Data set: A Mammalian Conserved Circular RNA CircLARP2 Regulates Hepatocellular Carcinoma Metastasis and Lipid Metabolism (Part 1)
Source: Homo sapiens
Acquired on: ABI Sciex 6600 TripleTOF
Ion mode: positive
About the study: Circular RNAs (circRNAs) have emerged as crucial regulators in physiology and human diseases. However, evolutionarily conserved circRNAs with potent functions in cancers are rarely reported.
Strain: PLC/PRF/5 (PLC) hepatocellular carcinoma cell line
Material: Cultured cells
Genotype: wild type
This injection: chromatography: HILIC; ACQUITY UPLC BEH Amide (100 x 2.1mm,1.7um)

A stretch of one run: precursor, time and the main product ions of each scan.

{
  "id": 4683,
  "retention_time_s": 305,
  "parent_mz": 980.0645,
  "ms2": {"268.9978": 5.1, "324.0359": 16.6, "406.0508": 3.6, "432.9844": 6.8, "488.0540": 39.6, "515.0086": 20.1, "570.0506": 100.0, "597.0182": 5.1, "652.0479": 94.5, "679.0361": 5.5, "734.0602": 59.1, "761.0149": 3.3, "816.0449": 36.9, "898.0555": 17.6}
}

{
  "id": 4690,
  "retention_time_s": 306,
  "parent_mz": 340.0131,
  "ms2": {"105.9996": 5.6, "160.0364": 28.1, "174.0117": 5.6, "176.0026": 100.0, "176.0586": 5.6, "176.0791": 28.1, "195.9976": 16.9, "197.9856": 5.6, "256.9800": 5.6, "257.9789": 5.6}
}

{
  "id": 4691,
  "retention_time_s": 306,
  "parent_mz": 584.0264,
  "ms2": {"104.9907": 5.1, "160.0329": 20.7, "186.9890": 13.9, "195.9917": 11.1, "256.0123": 11.6, "256.0370": 5.0, "268.9955": 31.5, "270.0013": 4.1, "278.0004": 100.0, "324.0308": 10.3, "325.0536": 7.5, "338.0150": 66.7, "359.9983": 59.6, "442.0076": 45.0}
}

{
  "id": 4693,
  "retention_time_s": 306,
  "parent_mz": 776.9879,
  "ms2": {"104.9951": 2.6, "120.9624": 2.6, "186.9929": 3.8, "202.9696": 9.1, "202.9836": 3.8, "268.9978": 40.9, "284.9765": 93.9, "350.9981": 9.4, "366.9853": 25.4, "432.9931": 47.7, "448.9776": 100.0, "515.0150": 26.0, "530.9636": 52.4, "612.9933": 6.4}
}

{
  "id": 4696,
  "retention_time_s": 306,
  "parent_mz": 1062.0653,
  "ms2": {"488.0323": 8.0, "515.0150": 9.8, "570.0573": 43.0, "597.0045": 8.8, "652.0370": 22.9, "678.9775": 6.8, "679.0214": 11.0, "734.0565": 93.0, "761.0187": 9.4, "816.0529": 42.3, "842.9781": 6.4, "843.0230": 15.6, "898.0639": 100.0, "980.0949": 14.1}
}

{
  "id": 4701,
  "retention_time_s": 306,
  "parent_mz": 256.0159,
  "ms2": {"84.9642": 12.8, "104.9937": 12.8, "112.9564": 6.4, "112.9638": 3.2, "174.0156": 100.0, "196.0037": 36.8}
}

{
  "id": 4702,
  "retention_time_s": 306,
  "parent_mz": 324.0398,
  "ms2": {"160.0348": 100.0}
}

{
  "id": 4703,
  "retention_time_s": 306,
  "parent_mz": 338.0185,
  "ms2": {"104.9894": 15.0, "160.0331": 4.3, "174.0156": 90.5, "195.9958": 100.0}
}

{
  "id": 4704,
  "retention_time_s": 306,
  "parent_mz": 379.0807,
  "ms2": {"104.9909": 3.7, "160.0366": 100.0}
}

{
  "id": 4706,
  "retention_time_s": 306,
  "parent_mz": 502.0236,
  "ms2": {"104.9909": 4.4, "160.0348": 2.7, "174.0156": 23.0, "186.9950": 13.0, "195.9958": 24.1, "256.0149": 16.9, "268.9982": 4.8, "277.9984": 100.0, "338.0232": 6.9, "359.9987": 6.3}
}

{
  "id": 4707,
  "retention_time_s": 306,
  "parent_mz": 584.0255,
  "ms2": {"104.9923": 4.0, "160.0348": 3.3, "174.0138": 5.7, "186.9950": 11.3, "196.0017": 7.9, "256.0171": 12.6, "269.0051": 18.7, "278.0008": 100.0, "324.0388": 3.2, "338.0232": 55.3, "360.0067": 69.5, "420.0160": 3.1, "442.0111": 41.1}
}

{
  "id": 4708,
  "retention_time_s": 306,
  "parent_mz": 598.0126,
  "ms2": {"104.9894": 8.3, "186.9912": 23.4, "187.9956": 7.6, "268.9959": 100.0, "269.9994": 54.6, "351.0038": 2.1, "352.0076": 2.6, "433.0171": 3.3, "434.0089": 5.7}
}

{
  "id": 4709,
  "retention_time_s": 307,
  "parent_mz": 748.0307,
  "ms2": {"269.0005": 9.7, "277.9961": 5.0, "324.0388": 5.6, "338.0206": 11.0, "360.0014": 14.1, "420.0448": 5.4, "433.0112": 6.0, "442.0082": 68.1, "502.0269": 12.7, "514.9997": 4.6, "524.0093": 100.0, "584.0361": 3.0, "605.9968": 28.3, "688.0121": 4.6}
}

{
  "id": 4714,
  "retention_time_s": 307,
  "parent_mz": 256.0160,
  "ms2": {"84.9616": 3.8, "104.9923": 7.6, "112.9578": 9.5, "112.9638": 7.6, "174.0138": 100.0, "195.9978": 40.8}
}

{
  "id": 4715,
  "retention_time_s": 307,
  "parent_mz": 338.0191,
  "ms2": {"104.9909": 13.1, "174.0156": 100.0, "195.9978": 89.6}
}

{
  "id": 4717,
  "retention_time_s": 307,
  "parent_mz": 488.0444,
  "ms2": {"160.0348": 100.0, "242.0348": 7.7, "324.0439": 7.5}
}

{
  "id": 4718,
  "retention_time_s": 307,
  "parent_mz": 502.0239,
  "ms2": {"104.9923": 4.0, "174.0138": 22.8, "186.9970": 9.3, "195.9939": 20.9, "256.0171": 18.3, "268.9936": 2.9, "277.9984": 100.0, "338.0206": 7.4, "360.0014": 6.8}
}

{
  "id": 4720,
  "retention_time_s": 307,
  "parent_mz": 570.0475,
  "ms2": {"160.0366": 62.2, "242.0348": 8.1, "269.0051": 2.3, "324.0414": 100.0}
}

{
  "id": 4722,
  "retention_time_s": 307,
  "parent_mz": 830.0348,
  "ms2": {"269.0028": 7.1, "324.0464": 3.7, "338.0387": 2.8, "360.0041": 4.8, "433.0024": 4.5, "442.0023": 29.2, "502.0237": 11.3, "514.9997": 3.3, "524.0093": 56.2, "584.0123": 5.2, "584.0327": 4.7, "606.0175": 100.0, "688.0195": 33.3, "770.0242": 5.9}
}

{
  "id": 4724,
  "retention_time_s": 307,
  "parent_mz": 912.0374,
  "ms2": {"268.9959": 3.8, "433.0054": 5.8, "442.0052": 4.7, "515.0125": 6.1, "524.0029": 21.6, "584.0327": 6.5, "597.0258": 2.2, "606.0210": 38.6, "666.0056": 2.4, "688.0158": 100.0, "770.0359": 23.0, "852.0118": 14.6}
}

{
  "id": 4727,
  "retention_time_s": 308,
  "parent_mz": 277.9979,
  "ms2": {"84.9629": 33.3, "112.9579": 66.7, "195.9899": 100.0}
}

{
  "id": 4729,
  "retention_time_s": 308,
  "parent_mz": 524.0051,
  "ms2": {"104.9909": 100.0, "186.9950": 39.2, "195.9939": 11.4, "268.9936": 5.4, "277.9961": 70.3, "286.9563": 2.7, "359.9721": 2.7, "360.0121": 13.5, "360.0334": 2.7, "442.0141": 2.7}
}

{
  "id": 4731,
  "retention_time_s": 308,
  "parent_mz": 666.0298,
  "ms2": {"186.9893": 2.6, "195.9939": 2.9, "256.0149": 2.2, "268.9959": 11.1, "277.9984": 30.0, "338.0154": 33.0, "360.0041": 35.0, "420.0132": 3.8, "442.0023": 100.0, "502.0269": 2.7, "523.9996": 25.9}
}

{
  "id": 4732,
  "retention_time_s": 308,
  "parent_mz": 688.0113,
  "ms2": {"195.9880": 3.4, "268.9867": 2.7, "278.0008": 42.3, "338.0258": 2.7, "360.0067": 55.7, "433.0171": 2.1, "442.0052": 100.0, "514.9742": 2.1, "523.9900": 31.9, "606.0210": 3.7}
}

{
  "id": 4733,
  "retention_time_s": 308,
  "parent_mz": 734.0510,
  "ms2": {"160.0419": 4.9, "186.9989": 3.1, "268.9936": 14.2, "324.0439": 100.0, "350.9933": 2.3, "351.0117": 3.1, "406.0400": 12.7, "433.0025": 9.0, "434.0031": 3.1, "488.0453": 43.9, "514.9869": 3.9, "515.0156": 5.9, "570.0513": 21.7, "679.0113": 2.3}
}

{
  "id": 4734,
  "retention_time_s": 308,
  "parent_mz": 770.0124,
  "ms2": {"268.9959": 25.3, "284.9674": 13.4, "286.9801": 13.4, "324.0363": 13.4, "351.0038": 13.4, "360.0014": 17.9, "360.0147": 22.3, "432.9878": 13.4, "441.9964": 84.9, "515.0061": 17.9, "524.0029": 100.0, "530.9934": 17.9, "606.0106": 61.5, "606.0556": 17.8}
}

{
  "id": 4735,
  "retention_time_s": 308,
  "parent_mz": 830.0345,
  "ms2": {"268.9959": 4.2, "277.9914": 2.1, "338.0309": 5.2, "360.0067": 4.2, "432.9966": 3.5, "442.0082": 23.0, "502.0111": 12.8, "515.0252": 4.0, "524.0093": 57.1, "584.0191": 4.0, "606.0175": 100.0, "688.0232": 33.2, "770.0281": 7.1}
}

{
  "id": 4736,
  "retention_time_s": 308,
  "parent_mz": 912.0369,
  "ms2": {"268.9959": 2.7, "433.0112": 3.8, "442.0141": 7.1, "514.9965": 7.0, "524.0061": 27.7, "584.0259": 7.1, "606.0071": 47.6, "666.0201": 3.0, "666.0418": 2.6, "688.0195": 100.0, "697.0239": 2.1, "770.0203": 27.8, "851.9954": 12.3, "852.0200": 14.5}
}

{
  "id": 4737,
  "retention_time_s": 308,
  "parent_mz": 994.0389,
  "ms2": {"269.0097": 2.2, "433.0112": 3.0, "442.0082": 2.9, "502.0363": 3.0, "515.0029": 4.7, "523.9996": 5.7, "597.0190": 2.5, "606.0071": 30.7, "666.0345": 3.7, "679.0223": 2.8, "688.0010": 39.1, "770.0242": 100.0, "852.0323": 50.4, "934.0316": 26.0}
}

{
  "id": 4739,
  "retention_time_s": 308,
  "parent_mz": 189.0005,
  "ms2": {"107.0033": 100.0}
}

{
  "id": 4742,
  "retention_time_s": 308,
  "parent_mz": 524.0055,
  "ms2": {"104.9952": 100.0, "186.9931": 35.2, "195.9958": 19.2, "196.0096": 8.7, "268.9913": 5.6, "269.0212": 2.2, "277.9914": 65.8, "360.0094": 11.4, "442.0111": 2.2}
}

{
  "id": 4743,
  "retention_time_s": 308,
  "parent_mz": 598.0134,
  "ms2": {"104.9909": 6.5, "186.9950": 27.2, "187.9995": 7.6, "269.0005": 100.0, "270.0040": 61.1, "351.0091": 2.1, "432.9995": 3.3, "434.0089": 4.8}
}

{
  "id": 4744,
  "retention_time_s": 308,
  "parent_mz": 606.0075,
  "ms2": {"104.9923": 2.1, "186.9950": 4.2, "195.9939": 6.2, "269.0028": 6.2, "269.9994": 4.2, "270.9955": 2.1, "277.9961": 100.0, "284.9792": 2.1, "360.0041": 65.6, "433.0025": 2.1, "442.0111": 41.5, "523.9868": 3.1, "524.0383": 3.1}
}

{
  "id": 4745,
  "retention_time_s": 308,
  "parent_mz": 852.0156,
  "ms2": {"277.9914": 3.8, "278.0055": 3.8, "360.0147": 10.6, "432.9937": 3.8, "442.0052": 34.7, "515.0029": 2.9, "515.0411": 2.9, "524.0157": 83.4, "606.0210": 100.0, "688.0158": 54.5, "769.9774": 4.7, "769.9930": 4.7, "770.0437": 9.3}
}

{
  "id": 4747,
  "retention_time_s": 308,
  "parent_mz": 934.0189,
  "ms2": {"268.9913": 4.9, "433.0054": 16.6, "442.0171": 14.5, "515.0093": 18.3, "524.0125": 29.4, "597.0224": 11.5, "606.0140": 100.0, "678.9857": 7.7, "688.0158": 91.2, "761.0081": 7.8, "770.0359": 40.5, "843.0363": 6.2, "852.0118": 22.7, "852.0323": 12.0}
}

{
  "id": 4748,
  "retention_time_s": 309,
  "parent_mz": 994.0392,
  "ms2": {"432.9908": 3.0, "433.0142": 3.0, "442.0171": 2.8, "514.9965": 2.8, "515.0220": 3.6, "524.0029": 5.0, "584.0225": 2.8, "596.9949": 2.8, "606.0140": 28.8, "666.0382": 3.4, "688.0195": 33.7, "770.0203": 100.0, "852.0118": 39.5, "934.0445": 22.8}
}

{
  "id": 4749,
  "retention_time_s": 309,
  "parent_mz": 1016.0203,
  "ms2": {"432.9908": 4.6, "442.0052": 4.6, "514.9933": 7.7, "515.0316": 4.6, "523.9996": 11.5, "597.0190": 4.6, "606.0071": 32.2, "679.0369": 4.6, "688.0121": 91.5, "770.0125": 83.3, "845.0123": 4.6, "852.0118": 100.0, "934.0187": 20.7, "1016.0092": 6.1}
}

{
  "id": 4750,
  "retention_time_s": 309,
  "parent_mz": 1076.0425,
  "ms2": {"268.9867": 2.9, "433.0054": 2.9, "515.0029": 3.6, "515.0284": 2.9, "524.0029": 4.2, "524.0511": 2.9, "606.0106": 4.0, "688.0084": 22.6, "748.0004": 3.6, "748.0273": 3.6, "769.9930": 19.4, "852.0282": 100.0, "934.0145": 25.9, "1016.0361": 34.6}
}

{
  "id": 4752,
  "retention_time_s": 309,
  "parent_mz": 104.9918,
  "ms2": {"45.9813": 100.0, "64.0154": 100.0}
}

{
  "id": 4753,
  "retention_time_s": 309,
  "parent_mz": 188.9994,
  "ms2": {"104.9924": 100.0}
}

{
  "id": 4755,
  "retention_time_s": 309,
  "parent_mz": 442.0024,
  "ms2": {"104.9909": 100.0, "186.9990": 5.4, "195.9940": 16.7, "277.9916": 6.8}
}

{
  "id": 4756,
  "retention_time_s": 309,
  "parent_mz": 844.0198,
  "ms2": {"268.9984": 22.4, "269.9995": 5.9, "351.0067": 6.6, "352.0052": 3.8, "433.0056": 47.3, "434.0092": 33.6, "515.0096": 83.1, "516.0114": 100.0, "597.0056": 7.5, "598.0120": 11.6, "679.0044": 2.4, "680.0191": 5.0}
}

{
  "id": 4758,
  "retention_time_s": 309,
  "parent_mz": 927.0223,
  "ms2": {"269.0030": 26.2, "432.9969": 44.6, "434.0121": 32.3, "435.0051": 34.7, "514.9968": 84.9, "516.0082": 59.9, "517.0078": 100.0, "597.0262": 35.5, "598.0327": 30.9, "599.0159": 83.0, "679.0081": 18.5, "681.0162": 59.9, "763.0063": 29.1, "845.0168": 17.9}
}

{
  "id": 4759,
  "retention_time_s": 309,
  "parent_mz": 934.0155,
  "ms2": {"268.9914": 3.6, "269.0052": 3.6, "269.9995": 3.6, "433.0056": 5.4, "441.9937": 10.9, "514.9905": 8.9, "515.0096": 5.4, "517.0206": 5.4, "523.9935": 37.2, "606.0248": 86.7, "688.0126": 100.0, "770.0130": 55.6, "842.9716": 5.4, "852.0041": 20.1}
}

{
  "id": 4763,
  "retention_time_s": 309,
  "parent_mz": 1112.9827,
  "ms2": {"514.9872": 4.4, "515.0064": 4.4, "596.9953": 3.6, "620.9526": 4.4, "679.0081": 4.4, "702.9618": 9.6, "761.0163": 6.6, "784.9964": 26.4, "843.0246": 9.1, "866.9791": 51.7, "925.0438": 7.3, "948.9897": 100.0, "1007.0402": 4.4, "1031.0072": 68.9}
}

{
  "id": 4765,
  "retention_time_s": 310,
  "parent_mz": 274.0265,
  "ms2": {"62.9830": 25.3, "144.0004": 16.9, "144.0105": 16.9, "162.0160": 100.0, "162.0375": 16.7, "174.0213": 16.9, "183.9942": 8.4, "192.0208": 51.2, "192.0363": 45.8}
}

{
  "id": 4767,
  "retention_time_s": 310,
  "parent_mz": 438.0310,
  "ms2": {"162.0125": 9.6, "183.9904": 2.5, "192.0208": 100.0, "214.0007": 3.8, "266.0106": 3.8, "274.0298": 17.0, "296.0033": 2.5}
}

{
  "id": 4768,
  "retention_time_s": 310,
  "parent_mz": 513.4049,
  "ms2": {"268.9960": 100.0}
}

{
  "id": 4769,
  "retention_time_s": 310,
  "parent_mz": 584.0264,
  "ms2": {"104.9895": 3.4, "160.0403": 2.2, "174.0176": 5.6, "186.9894": 8.0, "195.9960": 10.6, "256.0173": 10.0, "268.9914": 14.8, "277.9986": 100.0, "324.0365": 3.4, "338.0208": 47.8, "360.0016": 68.2, "420.0077": 2.2, "442.0085": 48.2, "524.0096": 2.2}
}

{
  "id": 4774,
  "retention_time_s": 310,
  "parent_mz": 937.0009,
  "ms2": {"268.9868": 73.2, "269.0006": 60.1, "350.9830": 14.3, "432.9998": 75.8, "433.0261": 70.4, "515.0000": 100.0, "596.9953": 19.0, "620.9911": 14.3, "679.0227": 19.1, "702.9543": 14.3, "784.9570": 14.3, "784.9767": 14.3, "866.9584": 39.0, "867.0081": 52.4}
}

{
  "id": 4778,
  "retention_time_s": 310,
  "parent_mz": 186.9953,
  "ms2": {"104.6714": 2.3, "104.9937": 100.0}
}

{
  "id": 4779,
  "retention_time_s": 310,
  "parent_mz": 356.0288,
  "ms2": {"130.0172": 3.5, "144.0002": 5.2, "162.0158": 36.8, "174.0155": 7.0, "184.0016": 5.2, "184.0131": 3.5, "192.0225": 100.0, "214.0148": 3.5}
}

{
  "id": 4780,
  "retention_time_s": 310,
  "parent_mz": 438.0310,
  "ms2": {"162.0123": 12.9, "192.0264": 100.0, "214.0046": 5.8, "265.9942": 2.9, "274.0225": 19.2}
}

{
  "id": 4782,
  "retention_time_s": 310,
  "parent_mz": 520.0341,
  "ms2": {"104.9922": 2.3, "162.0123": 4.5, "183.9902": 2.3, "186.9911": 5.7, "189.0084": 3.4, "192.0225": 94.7, "214.0025": 7.6, "265.9988": 3.4, "268.9980": 2.3, "274.0249": 100.0, "296.0174": 7.9, "348.0035": 3.4, "356.0395": 7.8, "378.0182": 3.4}
}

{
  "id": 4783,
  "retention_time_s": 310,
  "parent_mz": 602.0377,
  "ms2": {"186.9873": 3.9, "192.0205": 56.7, "214.0025": 3.9, "265.9850": 3.0, "268.9865": 3.0, "269.0096": 4.9, "274.0272": 100.0, "296.0174": 9.7, "348.0035": 4.9, "356.0368": 67.4, "378.0045": 8.3, "430.0102": 9.2, "438.0286": 3.9, "460.0111": 4.9}
}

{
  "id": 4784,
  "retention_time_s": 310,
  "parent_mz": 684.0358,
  "ms2": {"186.9930": 6.8, "192.0244": 12.6, "269.0003": 16.0, "274.0225": 69.1, "296.0005": 9.1, "356.0368": 100.0, "378.0018": 9.1, "430.0073": 16.1, "438.0198": 39.4, "460.0081": 22.3, "512.0062": 11.4, "520.0375": 11.3, "541.9943": 11.3, "542.0139": 19.1}
}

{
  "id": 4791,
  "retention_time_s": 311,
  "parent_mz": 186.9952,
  "ms2": {"104.9966": 100.0}
}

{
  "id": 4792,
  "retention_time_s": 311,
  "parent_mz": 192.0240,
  "ms2": {"62.9774": 50.0, "104.9894": 100.0, "162.0051": 50.0}
}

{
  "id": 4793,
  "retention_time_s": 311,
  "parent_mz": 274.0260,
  "ms2": {"62.9796": 23.0, "144.0036": 11.5, "162.0176": 100.0, "174.0081": 11.5, "174.0192": 11.5, "184.0036": 23.0, "192.0303": 80.8}
}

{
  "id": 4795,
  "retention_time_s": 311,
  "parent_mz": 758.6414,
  "ms2": {"268.9957": 100.0, "374.9617": 100.0, "430.9899": 100.0}
}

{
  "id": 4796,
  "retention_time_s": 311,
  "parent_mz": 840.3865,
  "ms2": {"268.9980": 100.0, "432.9671": 50.0, "515.0090": 50.0, "679.0475": 50.0}
}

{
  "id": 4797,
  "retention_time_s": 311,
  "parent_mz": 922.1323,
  "ms2": {"268.9842": 50.0, "432.9993": 100.0, "508.9899": 100.0, "512.0093": 50.0, "515.0377": 100.0, "594.0010": 100.0, "594.0250": 50.0, "675.9642": 50.0, "676.0226": 100.0, "679.0329": 50.0, "758.0334": 50.0, "836.9960": 50.0, "840.0438": 50.0, "843.0073": 50.0}
}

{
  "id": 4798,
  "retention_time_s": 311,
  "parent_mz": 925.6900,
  "ms2": {"268.9980": 24.9, "351.0063": 4.1, "433.0052": 48.6, "434.0087": 19.3, "515.0058": 100.0, "516.0108": 55.2, "597.0118": 28.0, "598.0114": 31.1, "679.0182": 19.9, "680.0073": 21.9, "761.0154": 7.3, "762.0236": 13.1, "843.0195": 7.2, "844.0236": 7.6}
}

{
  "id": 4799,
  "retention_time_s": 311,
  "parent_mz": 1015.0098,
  "ms2": {"268.9934": 38.1, "432.9934": 56.5, "514.9995": 100.0, "530.9705": 37.4, "596.9911": 24.8, "597.0427": 32.4, "679.0109": 49.4, "694.9920": 24.8, "761.0077": 24.8, "761.0425": 28.8, "843.0236": 32.2, "858.9861": 24.8, "925.0085": 35.0, "925.0342": 34.5}
}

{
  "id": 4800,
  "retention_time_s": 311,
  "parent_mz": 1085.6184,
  "ms2": {"268.9980": 25.0, "433.0139": 50.0, "515.0154": 50.0, "530.9737": 25.0, "678.9963": 25.0, "679.0329": 50.0, "757.9986": 25.0, "761.0232": 50.0, "762.0547": 50.0, "921.9595": 50.0, "921.9894": 100.0, "922.0364": 75.0, "1004.0668": 50.0, "1007.0033": 50.0}
}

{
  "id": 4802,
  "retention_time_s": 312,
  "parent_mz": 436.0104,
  "ms2": {"104.9924": 100.0, "105.9999": 26.9, "106.9947": 22.2, "107.9985": 3.9, "128.9509": 7.9, "186.9934": 25.2, "188.0016": 21.2, "189.0049": 29.9, "190.0031": 14.0, "192.0190": 3.9, "192.0306": 3.9, "269.0101": 3.9, "271.9961": 5.9, "272.0169": 7.9}
}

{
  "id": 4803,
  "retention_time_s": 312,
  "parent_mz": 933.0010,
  "ms2": {"269.0031": 63.1, "284.9654": 15.0, "284.9796": 15.0, "433.0031": 67.1, "448.9728": 27.0, "514.9876": 100.0, "530.9779": 42.8, "597.0129": 32.6, "612.9915": 18.7, "678.9646": 15.0, "679.0195": 61.2, "760.9936": 18.7, "761.0518": 20.6, "843.0375": 28.9}
}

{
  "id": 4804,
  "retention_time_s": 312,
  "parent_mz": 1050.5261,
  "ms2": {"268.9985": 46.5, "433.0031": 49.3, "515.0227": 100.0, "516.0022": 32.6, "596.9889": 26.0, "597.9987": 26.0, "602.0260": 32.6, "679.0305": 32.6, "760.9975": 37.7, "842.9681": 26.0, "842.9844": 26.0, "843.0375": 42.3, "870.0359": 26.0, "925.0573": 26.0}
}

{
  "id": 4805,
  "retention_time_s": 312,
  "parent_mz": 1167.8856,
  "ms2": {"432.9913": 25.0, "515.0068": 50.0, "597.0060": 25.0, "678.9939": 50.0, "757.9962": 25.0, "761.0479": 25.0, "836.9528": 25.0, "836.9935": 25.0, "840.0250": 50.0, "1004.0375": 100.0, "1004.0598": 75.0, "1007.0498": 50.0, "1085.9933": 50.0, "1086.0627": 75.0}
}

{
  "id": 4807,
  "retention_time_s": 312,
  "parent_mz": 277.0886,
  "ms2": {"277.0835": 100.0}
}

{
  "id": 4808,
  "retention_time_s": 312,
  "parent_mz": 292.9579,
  "ms2": {"84.9617": 2.1, "128.9541": 100.0}
}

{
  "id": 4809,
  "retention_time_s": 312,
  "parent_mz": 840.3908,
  "ms2": {"268.9962": 100.0, "344.9830": 33.3, "432.9796": 33.3, "433.0206": 66.7, "509.0036": 33.3, "515.0036": 33.3}
}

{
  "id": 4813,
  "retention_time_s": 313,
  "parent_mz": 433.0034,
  "ms2": {"104.9953": 100.0, "187.0009": 74.8, "269.0007": 4.2}
}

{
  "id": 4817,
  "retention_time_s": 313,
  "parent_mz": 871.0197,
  "ms2": {"186.9933": 18.7, "269.0007": 100.0, "351.0041": 19.1, "433.0174": 52.3, "434.0034": 18.7, "515.0161": 92.2, "515.9987": 18.8, "516.0435": 16.4, "597.0092": 26.0, "598.0225": 15.6, "679.0265": 31.9, "761.0242": 17.6, "843.0329": 28.0, "844.0206": 25.5}
}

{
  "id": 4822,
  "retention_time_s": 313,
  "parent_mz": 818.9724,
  "ms2": {"244.9602": 10.9, "269.0007": 27.3, "326.9597": 10.9, "351.0094": 10.9, "408.9536": 39.1, "408.9849": 27.3, "433.0145": 33.6, "490.9620": 100.0, "514.9746": 16.4, "515.0161": 39.6, "572.9408": 21.9, "572.9643": 21.9, "654.9517": 21.9, "654.9841": 27.3}
}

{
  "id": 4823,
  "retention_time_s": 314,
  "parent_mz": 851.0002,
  "ms2": {"187.0009": 16.3, "268.9892": 46.0, "284.9581": 21.7, "350.9962": 16.3, "433.0057": 66.4, "448.9785": 27.1, "515.0097": 100.0, "530.9582": 16.3, "530.9777": 27.1, "597.0229": 21.7, "612.9772": 16.3, "679.0118": 21.7, "679.0265": 21.7, "761.0281": 21.7}
}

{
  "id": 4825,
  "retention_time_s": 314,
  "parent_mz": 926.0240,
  "ms2": {"268.9961": 20.4, "270.0019": 4.8, "350.9988": 3.8, "433.0028": 49.2, "434.0063": 24.9, "515.0097": 100.0, "516.0147": 83.0, "597.0126": 33.6, "598.0156": 54.5, "679.0192": 18.5, "680.0118": 34.4, "761.0281": 5.5, "762.0208": 13.1, "844.0165": 6.5}
}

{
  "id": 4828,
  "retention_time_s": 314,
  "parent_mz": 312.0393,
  "ms2": {"148.0364": 100.0}
}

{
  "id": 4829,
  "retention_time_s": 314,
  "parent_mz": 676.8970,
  "ms2": {"348.9717": 100.0}
}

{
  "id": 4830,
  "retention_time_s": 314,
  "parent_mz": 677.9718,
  "ms2": {"104.9894": 100.0, "186.9854": 50.0, "268.9913": 100.0, "269.0074": 50.0, "513.9351": 50.0, "538.9498": 50.0, "594.9127": 50.0}
}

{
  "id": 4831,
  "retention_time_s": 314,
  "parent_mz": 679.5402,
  "ms2": {"104.9894": 4.1, "186.9950": 12.5, "269.0005": 100.0, "269.9994": 7.3, "351.0012": 5.4, "433.0024": 20.4, "434.0060": 5.3, "515.0061": 4.7, "516.0175": 2.3}
}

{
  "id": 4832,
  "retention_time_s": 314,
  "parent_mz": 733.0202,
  "ms2": {"104.9923": 29.2, "187.0008": 44.6, "187.9937": 10.5, "268.9982": 100.0, "270.0086": 19.2, "351.0117": 14.0, "405.0043": 10.5, "433.0024": 24.2, "456.9604": 10.5, "515.0093": 19.0, "538.9596": 14.0, "620.9487": 14.0, "702.9614": 14.0, "702.9949": 14.0}
}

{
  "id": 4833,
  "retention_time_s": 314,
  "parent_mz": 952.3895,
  "ms2": {"186.9970": 9.8, "268.9959": 53.8, "351.0038": 9.5, "433.0142": 64.4, "434.0177": 7.5, "515.0093": 100.0, "515.9984": 8.2, "597.0155": 34.2, "679.0113": 53.8, "680.0186": 4.7, "761.0236": 32.7, "843.0200": 51.7, "844.0036": 6.1, "925.0389": 16.9}
}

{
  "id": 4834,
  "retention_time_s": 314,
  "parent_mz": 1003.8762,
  "ms2": {"269.0005": 100.0, "433.0083": 100.0, "514.9965": 100.0, "515.0220": 50.0, "597.0155": 50.0, "673.0084": 100.0, "676.0376": 50.0, "679.0040": 100.0, "679.0406": 100.0, "754.9766": 50.0, "754.9959": 50.0, "761.0352": 100.0, "840.0361": 100.0, "843.0200": 50.0}
}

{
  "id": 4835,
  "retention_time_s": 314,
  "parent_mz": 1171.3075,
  "ms2": {"268.9959": 3.3, "433.0083": 7.8, "515.0061": 27.1, "597.0087": 10.9, "679.0113": 27.1, "761.0158": 22.1, "843.0200": 100.0, "844.0281": 3.3, "925.0304": 26.6, "1007.0261": 49.5, "1008.0074": 3.0, "1089.0365": 8.4}
}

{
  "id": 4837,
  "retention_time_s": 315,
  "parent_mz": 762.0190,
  "ms2": {"104.9923": 4.3, "186.9931": 9.4, "268.9959": 100.0, "269.9994": 33.4, "350.9959": 11.2, "352.0102": 7.1, "433.0112": 74.8, "434.0060": 83.3, "435.0078": 3.2, "515.0156": 35.7, "516.0079": 55.4, "517.0075": 3.2, "597.0327": 2.5, "598.0186": 2.8}
}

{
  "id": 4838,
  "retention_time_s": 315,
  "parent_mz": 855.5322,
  "ms2": {"104.9909": 6.5, "186.9970": 22.1, "268.9913": 100.0, "270.0086": 19.3, "351.0117": 10.6, "433.0112": 50.7, "434.0148": 20.0, "515.0093": 29.4, "516.0207": 14.2, "538.9564": 6.5, "620.9557": 8.0, "702.9688": 14.6, "784.9604": 19.3, "785.9883": 9.4}
}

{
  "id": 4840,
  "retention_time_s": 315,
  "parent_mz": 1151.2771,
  "ms2": {"269.0051": 37.6, "433.0054": 37.6, "515.0029": 76.9, "596.9846": 37.6, "597.0464": 30.1, "679.0259": 73.6, "761.0081": 37.6, "761.0391": 100.0, "761.0662": 37.6, "843.0078": 67.2, "925.0389": 60.2, "925.0688": 30.1, "1006.9637": 37.6, "1007.0261": 47.3}
}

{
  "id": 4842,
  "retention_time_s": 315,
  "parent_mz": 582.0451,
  "ms2": {"128.9556": 10.0, "172.0342": 50.2, "186.9855": 10.0, "254.0424": 10.0, "268.9821": 10.0, "336.0472": 100.0, "336.0781": 10.0}
}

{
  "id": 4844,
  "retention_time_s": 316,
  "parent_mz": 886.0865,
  "ms2": {"269.0029": 48.6, "312.0382": 16.5, "433.0056": 58.1, "434.0120": 16.5, "435.0050": 16.5, "476.0350": 61.6, "514.9872": 32.7, "515.0222": 20.6, "516.0017": 22.4, "516.0336": 16.5, "517.0013": 20.6, "558.0439": 100.0, "597.0226": 16.5, "845.0248": 20.6}
}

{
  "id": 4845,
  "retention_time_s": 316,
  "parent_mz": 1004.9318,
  "ms2": {"433.0056": 27.4, "515.0255": 27.4, "676.9224": 41.2, "676.9443": 41.2, "758.9127": 41.2, "758.9630": 68.6, "758.9940": 27.4, "840.9123": 54.9, "840.9286": 100.0, "922.9164": 54.9, "922.9464": 54.9, "922.9719": 68.6, "923.0317": 41.2, "925.0308": 27.4}
}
